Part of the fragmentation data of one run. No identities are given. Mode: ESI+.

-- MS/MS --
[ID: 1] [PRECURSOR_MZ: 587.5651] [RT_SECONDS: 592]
No.|Product m/z|abundance
1|123.042|36
2|123.081|34
3|132.987|33
4|161.025|30
5|172.920|29
6|177.127|64
7|197.084|46
8|219.136|30
9|224.065|28
10|263.168|40
11|367.130|28
12|369.864|30
13|525.285|47
14|584.298|49
15|585.302|71
16|585.475|100

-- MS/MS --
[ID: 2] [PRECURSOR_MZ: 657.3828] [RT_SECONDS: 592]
No.|Product m/z|abundance
1|128.990|33
2|211.091|37
3|283.045|33
4|290.159|35
5|337.160|35
6|349.977|38
7|355.161|43
8|377.134|36
9|439.198|39
10|569.314|34
11|626.332|36
12|655.356|100
13|655.567|37

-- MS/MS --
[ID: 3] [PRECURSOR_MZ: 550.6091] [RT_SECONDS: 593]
No.|Product m/z|abundance
1|197.085|32
2|237.108|35
3|293.137|57
4|298.312|100
5|312.327|48
6|508.583|52
7|548.611|40

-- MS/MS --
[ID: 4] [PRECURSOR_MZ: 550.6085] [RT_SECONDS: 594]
No.|Product m/z|abundance
1|184.884|53
2|209.082|57
3|236.150|50
4|251.124|57
5|257.090|56
6|282.284|50
7|295.116|52
8|312.326|78
9|508.584|100
10|511.283|49
11|548.610|97

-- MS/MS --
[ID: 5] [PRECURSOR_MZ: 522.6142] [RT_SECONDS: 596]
No.|Product m/z|abundance
1|123.038|91
2|175.044|74
3|221.114|79
4|295.148|78
5|362.953|73
6|421.216|75
7|463.238|100
8|515.032|65
9|520.557|81

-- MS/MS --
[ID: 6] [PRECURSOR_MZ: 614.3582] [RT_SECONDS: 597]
No.|Product m/z|abundance
1|197.077|13
2|356.071|18
3|443.143|14
4|610.336|15
5|611.343|100
6|611.460|11
7|612.327|17

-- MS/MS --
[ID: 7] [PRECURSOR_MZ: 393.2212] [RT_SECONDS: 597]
No.|Product m/z|abundance
1|134.096|23
2|179.065|23
3|197.202|17
4|227.039|18
5|352.296|16
6|354.087|16
7|391.207|100

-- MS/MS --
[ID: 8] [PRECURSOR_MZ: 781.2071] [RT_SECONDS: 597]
No.|Product m/z|abundance
1|124.080|25
2|131.068|17
3|207.032|17
4|221.115|19
5|223.061|39
6|224.063|43
7|260.950|14
8|281.046|23
9|282.051|27
10|283.044|16
11|297.084|35
12|298.081|32
13|299.060|18
14|300.060|20
15|301.061|26
16|343.012|18
17|355.069|100
18|356.069|90
19|357.067|81
20|358.075|47
21|360.026|26
22|361.023|16
23|371.097|80
24|372.097|42
25|373.099|62
26|417.031|15
27|429.092|34
28|431.086|44
29|432.075|16
30|445.120|17
31|446.113|15
32|447.113|19
33|505.115|15
34|613.336|68
35|614.363|22
36|699.365|14

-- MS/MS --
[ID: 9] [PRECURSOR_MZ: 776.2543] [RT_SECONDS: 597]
No.|Product m/z|abundance
1|91.059|5
2|147.064|7
3|166.089|8
4|167.055|6
5|221.083|6
6|223.066|35
7|224.062|19
8|225.066|4
9|266.994|5
10|267.122|4
11|281.052|37
12|285.010|13
13|297.080|13
14|299.061|30
15|312.829|4
16|341.015|14
17|342.018|7
18|355.069|100
19|356.071|27
20|357.069|19
21|359.029|30
22|360.027|6
23|361.023|11
24|371.099|77
25|372.097|26
26|373.099|9
27|374.095|6
28|429.086|40
29|430.088|19
30|431.083|10
31|445.115|19
32|446.124|6
33|503.099|6
34|504.118|7
35|505.102|7
36|773.413|9

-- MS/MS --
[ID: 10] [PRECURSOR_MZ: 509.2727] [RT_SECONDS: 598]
No.|Product m/z|abundance
1|59.050|60
2|107.964|56
3|111.081|59
4|121.065|57
5|193.081|78
6|233.076|58
7|233.122|68
8|251.175|52
9|256.267|71
10|283.262|58
11|331.178|58
12|506.258|80
13|506.340|52
14|507.243|100

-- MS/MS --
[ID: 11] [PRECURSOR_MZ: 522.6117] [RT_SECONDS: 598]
No.|Product m/z|abundance
1|90.978|57
2|93.074|55
3|145.980|55
4|193.086|63
5|195.099|100
6|251.127|72
7|281.096|70
8|351.222|53
9|451.210|55
10|520.267|88

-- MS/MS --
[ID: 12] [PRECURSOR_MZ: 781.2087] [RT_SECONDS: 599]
No.|Product m/z|abundance
1|73.047|14
2|133.088|12
3|149.045|23
4|157.087|8
5|223.064|32
6|224.064|17
7|281.052|17
8|282.053|12
9|283.047|9
10|285.006|18
11|286.009|9
12|287.012|10
13|297.084|8
14|299.061|36
15|300.059|23
16|341.016|29
17|343.017|19
18|355.069|92
19|356.070|70
20|357.067|100
21|358.069|21
22|359.025|29
23|360.031|15
24|361.027|15
25|371.101|39
26|372.095|26
27|373.098|18
28|374.100|11
29|375.101|12
30|415.032|8
31|429.089|30
32|430.087|19
33|431.084|19
34|445.118|14
35|447.115|8
36|448.112|8

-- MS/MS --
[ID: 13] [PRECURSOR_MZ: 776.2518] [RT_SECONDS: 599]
No.|Product m/z|abundance
1|149.044|6
2|167.055|4
3|221.087|5
4|223.063|37
5|224.064|9
6|266.995|6
7|281.051|26
8|282.050|5
9|283.049|4
10|285.007|6
11|286.009|4
12|297.083|21
13|298.087|4
14|299.066|24
15|300.065|12
16|341.017|16
17|342.023|6
18|355.071|100
19|356.068|37
20|357.067|21
21|358.067|6
22|359.026|21
23|360.028|8
24|361.028|5
25|371.099|49
26|372.098|16
27|373.099|8
28|415.032|8
29|429.088|28
30|430.092|17
31|431.083|9
32|445.117|11
33|446.119|4
34|503.103|5
35|773.407|9
36|774.405|4

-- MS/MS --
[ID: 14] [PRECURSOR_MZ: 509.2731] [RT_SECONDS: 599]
No.|Product m/z|abundance
1|90.978|55
2|125.092|61
3|133.982|62
4|135.080|74
5|177.112|59
6|179.106|74
7|209.077|69
8|210.125|79
9|237.118|55
10|256.268|80
11|451.210|50
12|506.366|67
13|507.235|100
14|507.306|96

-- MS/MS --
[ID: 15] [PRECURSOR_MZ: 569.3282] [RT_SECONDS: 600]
No.|Product m/z|abundance
1|123.043|34
2|133.087|36
3|135.113|31
4|282.277|75
5|283.282|100
6|300.306|33
7|310.314|45
8|311.311|61
9|312.315|36
10|481.262|27
11|509.256|34
12|566.556|30
13|567.216|28
14|567.302|61

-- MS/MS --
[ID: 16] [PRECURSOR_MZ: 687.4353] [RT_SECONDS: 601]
No.|Product m/z|abundance
1|133.088|23
2|266.167|15
3|360.341|14
4|395.230|13
5|433.087|13
6|684.369|15
7|684.868|15
8|685.362|53
9|685.433|100
10|685.881|13

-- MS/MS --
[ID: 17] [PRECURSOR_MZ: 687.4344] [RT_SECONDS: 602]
No.|Product m/z|abundance
1|193.083|15
2|232.127|13
3|341.000|10
4|385.183|11
5|507.269|10
6|516.269|14
7|525.299|11
8|526.283|11
9|684.348|21
10|685.362|40
11|685.437|100
12|685.576|17

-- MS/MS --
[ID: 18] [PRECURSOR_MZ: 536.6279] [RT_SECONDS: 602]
No.|Product m/z|abundance
1|163.071|30
2|235.130|47
3|249.117|28
4|253.110|32
5|277.141|28
6|281.297|33
7|282.280|100
8|284.329|45
9|295.159|39
10|299.304|52
11|307.109|28
12|309.121|25
13|323.147|59
14|481.268|47
15|533.570|50
16|534.251|33

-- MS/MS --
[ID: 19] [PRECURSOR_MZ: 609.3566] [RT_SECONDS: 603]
No.|Product m/z|abundance
1|123.042|29
2|181.077|11
3|193.083|14
4|238.109|17
5|283.265|13
6|285.010|24
7|295.153|11
8|309.128|13
9|391.161|12
10|413.276|11
11|437.244|14
12|438.220|11
13|525.290|18
14|549.248|12
15|607.264|11
16|607.330|100
17|607.431|12

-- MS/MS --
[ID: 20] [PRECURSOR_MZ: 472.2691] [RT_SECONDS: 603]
No.|Product m/z|abundance
1|90.975|69
2|98.919|68
3|175.009|72
4|209.076|77
5|213.073|91
6|225.035|65
7|363.173|78
8|381.182|66
9|409.175|94
10|469.247|75
11|470.332|100

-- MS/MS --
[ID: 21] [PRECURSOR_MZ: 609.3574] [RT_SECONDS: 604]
No.|Product m/z|abundance
1|80.951|14
2|109.102|14
3|123.044|16
4|172.182|11
5|181.087|15
6|283.263|15
7|285.011|13
8|295.159|25
9|312.150|12
10|352.179|15
11|357.075|11
12|367.175|17
13|391.205|16
14|423.238|13
15|494.264|16
16|539.287|13
17|606.299|12
18|606.677|12
19|607.180|18
20|607.323|100
21|607.390|18

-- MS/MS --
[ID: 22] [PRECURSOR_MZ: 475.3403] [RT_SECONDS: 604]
No.|Product m/z|abundance
1|107.966|60
2|243.076|45
3|251.043|61
4|307.129|54
5|361.169|49
6|363.177|64
7|418.219|51
8|472.255|65
9|472.335|70
10|472.755|100
11|473.345|72

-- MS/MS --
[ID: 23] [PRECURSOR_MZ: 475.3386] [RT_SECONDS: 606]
No.|Product m/z|abundance
1|217.033|32
2|221.113|34
3|235.133|40
4|245.063|43
5|251.043|40
6|303.168|37
7|307.107|33
8|308.106|40
9|327.172|32
10|335.178|36
11|404.225|38
12|421.213|30
13|472.757|61
14|473.341|100

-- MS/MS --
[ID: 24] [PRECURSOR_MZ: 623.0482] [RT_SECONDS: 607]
No.|Product m/z|abundance
1|289.940|5
2|290.926|5
3|331.951|9
4|351.958|10
5|353.953|7
6|391.973|5
7|393.971|15
8|413.975|11
9|415.971|14
10|455.985|16
11|457.983|7
12|475.989|20
13|477.987|33
14|540.003|100
15|541.006|13
16|558.011|34

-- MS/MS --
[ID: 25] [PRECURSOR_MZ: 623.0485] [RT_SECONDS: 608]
No.|Product m/z|abundance
1|125.992|5
2|331.956|10
3|333.951|4
4|349.963|4
5|351.960|7
6|393.968|18
7|395.966|4
8|413.975|14
9|415.972|12
10|455.985|14
11|457.981|5
12|475.990|19
13|477.988|35
14|478.987|4
15|540.004|100
16|541.004|10
17|558.012|33

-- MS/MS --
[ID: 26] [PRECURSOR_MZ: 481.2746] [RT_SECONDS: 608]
No.|Product m/z|abundance
1|121.063|10
2|123.042|10
3|124.096|9
4|177.092|9
5|221.079|14
6|237.113|13
7|282.282|12
8|421.222|10
9|478.261|10
10|479.250|100

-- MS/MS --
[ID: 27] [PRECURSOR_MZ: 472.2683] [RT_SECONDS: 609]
No.|Product m/z|abundance
1|137.058|50
2|209.079|38
3|239.118|38
4|265.104|37
5|331.158|42
6|363.172|100
7|388.201|49
8|419.245|40
9|428.237|47
10|431.846|37
11|469.211|38
12|469.257|53
13|469.307|41
14|469.342|41

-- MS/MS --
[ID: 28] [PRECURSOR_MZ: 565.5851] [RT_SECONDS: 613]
No.|Product m/z|abundance
1|73.028|11
2|133.084|11
3|181.081|11
4|194.087|11
5|237.112|12
6|255.120|13
7|281.296|15
8|282.277|86
9|283.258|11
10|283.284|13
11|284.301|16
12|299.305|34
13|310.309|92
14|311.316|16
15|451.234|11
16|562.384|11
17|562.535|15
18|562.587|100
19|563.286|16
20|563.373|22
21|563.595|40

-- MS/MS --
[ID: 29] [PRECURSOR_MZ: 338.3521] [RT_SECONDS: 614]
No.|Product m/z|abundance
1|67.054|29
2|69.070|57
3|71.086|20
4|72.045|11
5|72.082|14
6|79.054|43
7|81.070|54
8|83.049|28
9|83.085|100
10|84.088|17
11|85.103|19
12|86.061|33
13|91.054|20
14|93.070|57
15|94.074|12
16|95.086|45
17|97.065|54
18|97.101|69
19|98.104|12
20|100.075|35
21|100.114|14
22|107.086|67
23|109.101|41
24|111.082|40
25|111.117|14
26|114.091|44
27|121.101|58
28|123.116|18
29|125.095|34
30|128.110|17
31|135.117|45
32|139.111|25
33|149.132|17
34|153.130|11
35|296.329|16
36|303.305|11

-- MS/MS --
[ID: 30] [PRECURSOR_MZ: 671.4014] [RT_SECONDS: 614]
No.|Product m/z|abundance
1|251.122|8
2|253.107|7
3|276.151|9
4|295.151|14
5|310.105|8
6|331.103|10
7|338.335|10
8|339.226|35
9|340.237|12
10|344.915|8
11|507.413|54
12|508.411|28
13|509.423|10
14|525.285|10
15|583.409|17
16|584.411|8
17|601.476|9
18|653.492|8
19|669.330|19
20|669.409|7
21|669.515|100

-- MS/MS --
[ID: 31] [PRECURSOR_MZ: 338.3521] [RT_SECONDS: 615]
No.|Product m/z|abundance
1|67.054|17
2|69.070|100
3|70.073|9
4|71.085|18
5|72.044|8
6|79.055|39
7|81.070|58
8|83.049|12
9|83.086|85
10|85.102|9
11|86.060|17
12|86.096|9
13|93.069|38
14|95.085|62
15|97.065|42
16|97.101|51
17|100.077|27
18|102.094|8
19|107.085|41
20|109.101|28
21|111.081|27
22|111.117|11
23|114.091|29
24|121.100|24
25|123.119|9
26|125.097|30
27|128.106|10
28|135.118|40
29|139.112|10
30|149.133|28
31|167.141|8
32|170.155|8
33|191.179|9
34|296.331|9
35|303.306|10
36|321.313|12

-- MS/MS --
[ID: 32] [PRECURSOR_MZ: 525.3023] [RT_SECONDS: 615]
No.|Product m/z|abundance
1|136.082|8
2|137.056|11
3|197.074|10
4|207.143|10
5|211.044|8
6|235.131|8
7|237.110|20
8|251.123|12
9|265.100|10
10|269.102|10
11|311.079|10
12|365.054|8
13|398.977|9
14|465.346|9
15|522.596|100
16|523.269|53
17|523.600|67

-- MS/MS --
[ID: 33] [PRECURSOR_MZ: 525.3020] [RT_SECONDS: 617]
No.|Product m/z|abundance
1|237.116|13
2|279.051|13
3|299.015|13
4|507.402|12
5|522.593|100
6|523.270|71
7|523.600|60

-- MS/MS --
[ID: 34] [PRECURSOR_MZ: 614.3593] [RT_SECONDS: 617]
No.|Product m/z|abundance
1|81.064|15
2|123.042|24
3|179.001|22
4|193.086|16
5|237.085|16
6|251.131|18
7|252.157|15
8|284.950|14
9|286.007|15
10|293.150|14
11|295.153|21
12|405.194|16
13|447.255|14
14|517.427|16
15|610.327|19
16|611.335|100
17|612.293|16
18|612.332|35

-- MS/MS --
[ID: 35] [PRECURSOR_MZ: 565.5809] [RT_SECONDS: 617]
No.|Product m/z|abundance
1|80.947|19
2|123.041|16
3|133.087|12
4|137.059|18
5|137.136|16
6|181.080|13
7|193.121|14
8|223.098|14
9|281.295|23
10|282.280|72
11|299.303|37
12|309.324|22
13|310.307|60
14|311.290|13
15|311.315|16
16|327.341|28
17|328.336|11
18|337.160|15
19|365.203|13
20|366.080|11
21|393.219|12
22|406.084|12
23|481.266|34
24|562.589|100
25|563.370|50
26|563.587|39

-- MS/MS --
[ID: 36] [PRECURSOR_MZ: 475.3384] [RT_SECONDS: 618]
No.|Product m/z|abundance
1|103.038|32
2|109.108|30
3|163.073|39
4|230.006|32
5|233.115|50
6|251.049|78
7|261.109|35
8|307.110|43
9|363.166|30
10|364.172|43
11|417.206|39
12|419.306|36
13|422.327|33
14|472.257|36
15|472.765|55
16|473.296|44
17|473.349|100

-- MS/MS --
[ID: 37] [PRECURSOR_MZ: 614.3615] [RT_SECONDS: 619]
No.|Product m/z|abundance
1|123.042|21
2|159.112|13
3|197.015|13
4|270.127|12
5|281.102|11
6|283.261|15
7|284.124|14
8|295.149|13
9|317.171|13
10|341.028|13
11|355.072|20
12|411.188|12
13|428.523|12
14|515.217|12
15|571.547|12
16|582.323|14
17|585.636|12
18|611.329|100
19|612.347|31

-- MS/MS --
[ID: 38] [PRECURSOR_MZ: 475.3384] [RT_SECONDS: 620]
No.|Product m/z|abundance
1|82.943|40
2|217.117|60
3|251.051|66
4|307.111|61
5|321.066|37
6|363.168|53
7|427.754|37
8|472.256|100
9|472.315|44
10|472.751|72
11|473.271|89
12|473.294|94
13|473.346|82

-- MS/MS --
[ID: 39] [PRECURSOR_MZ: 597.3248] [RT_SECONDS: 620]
No.|Product m/z|abundance
1|121.101|27
2|124.086|100
3|158.074|22
4|164.985|52
5|179.000|90
6|180.983|21
7|197.012|35
8|198.996|20
9|213.008|37
10|214.984|18
11|223.096|23
12|229.001|38
13|263.158|21
14|267.086|42
15|277.141|21
16|281.106|47
17|283.085|23
18|287.142|25
19|349.205|25
20|393.226|19
21|595.312|61

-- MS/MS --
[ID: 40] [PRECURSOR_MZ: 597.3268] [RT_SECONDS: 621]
No.|Product m/z|abundance
1|98.068|40
2|124.088|91
3|179.000|100
4|180.979|38
5|194.997|63
6|196.978|44
7|197.009|38
8|213.007|42
9|215.024|21
10|221.109|40
11|222.086|23
12|267.087|29
13|279.119|27
14|281.071|21
15|295.143|29
16|310.323|22
17|323.938|21
18|351.167|28
19|481.248|21
20|561.305|26
21|594.316|53
22|595.217|26
23|595.278|25
24|595.331|48

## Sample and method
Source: Homo sapiens
Acquired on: maXis
Run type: standard
Material: standard mix
Data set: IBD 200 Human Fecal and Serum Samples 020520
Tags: human, fecal, IBD
MassIVE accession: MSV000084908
